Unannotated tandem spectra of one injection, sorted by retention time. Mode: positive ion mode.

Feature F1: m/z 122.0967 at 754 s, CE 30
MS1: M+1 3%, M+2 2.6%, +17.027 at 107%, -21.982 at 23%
	(122.0968 : 100)
	(79.0546 : 1)

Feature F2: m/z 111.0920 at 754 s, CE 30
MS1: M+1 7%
	(111.0920 : 100)
	(70.0654 : 21)

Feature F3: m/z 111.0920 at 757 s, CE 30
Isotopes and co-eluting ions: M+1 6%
	(111.0920 : 100)
	(70.0654 : 23)

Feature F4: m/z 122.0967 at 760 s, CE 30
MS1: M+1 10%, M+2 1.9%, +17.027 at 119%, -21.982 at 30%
	(122.0968 : 100)
	(79.0543 : 1)

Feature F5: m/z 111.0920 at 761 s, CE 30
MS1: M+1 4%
	(111.0920 : 100)
	(70.0654 : 21)

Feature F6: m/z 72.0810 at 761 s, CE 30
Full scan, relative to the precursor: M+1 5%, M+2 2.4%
	(72.0810 : 100)
	(55.0546 : 3)

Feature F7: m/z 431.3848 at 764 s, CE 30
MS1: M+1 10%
	(355.7820 : 95)
	(318.2630 : 92)
	(283.4345 : 95)
	(275.4400 : 96)
	(158.6377 : 93)
	(139.6303 : 84)
	(81.5873 : 100)
	(79.5508 : 90)
	(78.1183 : 99)
	(76.7801 : 80)
	(51.5234 : 91)

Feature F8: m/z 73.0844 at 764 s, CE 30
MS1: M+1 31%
	(73.0843 : 100)
	(61.7382 : 2)
	(52.6088 : 2)

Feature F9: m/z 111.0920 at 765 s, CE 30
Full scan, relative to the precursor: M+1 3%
	(111.0920 : 100)
	(70.0654 : 23)

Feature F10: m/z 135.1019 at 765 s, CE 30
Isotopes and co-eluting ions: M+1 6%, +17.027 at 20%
	(103.0087 : 100)

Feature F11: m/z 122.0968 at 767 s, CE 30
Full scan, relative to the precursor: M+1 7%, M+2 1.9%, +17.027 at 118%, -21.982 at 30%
	(122.0968 : 100)
	(79.0543 : 1)

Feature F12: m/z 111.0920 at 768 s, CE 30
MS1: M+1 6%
	(111.0920 : 100)
	(70.0653 : 23)

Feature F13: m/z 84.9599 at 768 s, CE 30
	(84.9599 : 100)
	(71.9520 : 8)
	(64.7335 : 5)
	(60.1625 : 5)
	(57.6691 : 5)
	(56.9651 : 92)

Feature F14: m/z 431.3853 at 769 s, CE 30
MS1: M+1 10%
	(398.7740 : 88)
	(313.7933 : 72)
	(83.0856 : 75)
	(81.0701 : 100)
	(69.0493 : 79)

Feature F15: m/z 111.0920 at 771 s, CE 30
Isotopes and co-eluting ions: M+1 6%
	(111.0920 : 100)
	(70.0654 : 24)

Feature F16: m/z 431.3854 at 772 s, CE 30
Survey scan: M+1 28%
	(410.2635 : 97)
	(234.0587 : 90)
	(64.9504 : 100)
	(62.6332 : 91)

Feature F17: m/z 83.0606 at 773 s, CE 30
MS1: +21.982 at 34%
	(83.0606 : 100)
	(56.0499 : 1)

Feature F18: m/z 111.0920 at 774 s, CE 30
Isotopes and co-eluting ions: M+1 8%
	(111.0920 : 100)
	(70.0654 : 21)

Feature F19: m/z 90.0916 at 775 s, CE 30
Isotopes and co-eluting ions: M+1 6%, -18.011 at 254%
	(90.0374 : 100)
	(89.0253 : 96)

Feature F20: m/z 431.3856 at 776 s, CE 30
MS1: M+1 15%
	(421.5889 : 100)
	(275.5584 : 78)
	(219.1861 : 80)
	(153.1420 : 87)
	(133.1844 : 76)
	(126.1867 : 77)
	(95.0864 : 81)
	(56.8152 : 87)
	(55.6459 : 71)

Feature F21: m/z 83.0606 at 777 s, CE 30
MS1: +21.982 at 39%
	(83.0606 : 100)
	(56.0500 : 1)

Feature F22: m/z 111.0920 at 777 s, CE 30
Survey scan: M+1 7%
	(111.0920 : 100)
	(70.0654 : 21)

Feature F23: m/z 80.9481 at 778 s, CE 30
	(80.9480 : 100)
	(56.2118 : 22)

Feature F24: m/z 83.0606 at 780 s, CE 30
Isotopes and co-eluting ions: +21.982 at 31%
	(83.0606 : 100)
	(57.9262 : 1)

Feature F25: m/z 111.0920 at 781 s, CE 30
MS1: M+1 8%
	(111.0920 : 100)
	(70.0654 : 22)

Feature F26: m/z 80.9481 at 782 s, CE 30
	(80.9481 : 100)
	(79.0541 : 62)
	(78.0770 : 45)

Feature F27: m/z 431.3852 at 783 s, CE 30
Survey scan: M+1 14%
	(238.9775 : 100)
	(105.1103 : 95)
	(103.9909 : 93)
	(98.9172 : 96)

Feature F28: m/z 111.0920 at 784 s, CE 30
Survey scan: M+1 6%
	(111.0920 : 100)
	(70.0653 : 22)

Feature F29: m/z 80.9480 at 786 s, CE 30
	(80.9482 : 100)
	(79.0546 : 19)

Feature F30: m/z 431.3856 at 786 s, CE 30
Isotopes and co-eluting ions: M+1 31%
	(177.9811 : 66)
	(129.1223 : 70)
	(83.0855 : 75)
	(81.0703 : 100)
	(80.9482 : 76)

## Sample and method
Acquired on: Thermo Q Exactive Plus Orbitrap
Study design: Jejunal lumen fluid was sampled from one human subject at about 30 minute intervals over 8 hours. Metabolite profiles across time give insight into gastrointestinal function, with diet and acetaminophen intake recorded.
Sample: run type: pooled QC; method: HILIC, positive mode; material: Jejunum
Study: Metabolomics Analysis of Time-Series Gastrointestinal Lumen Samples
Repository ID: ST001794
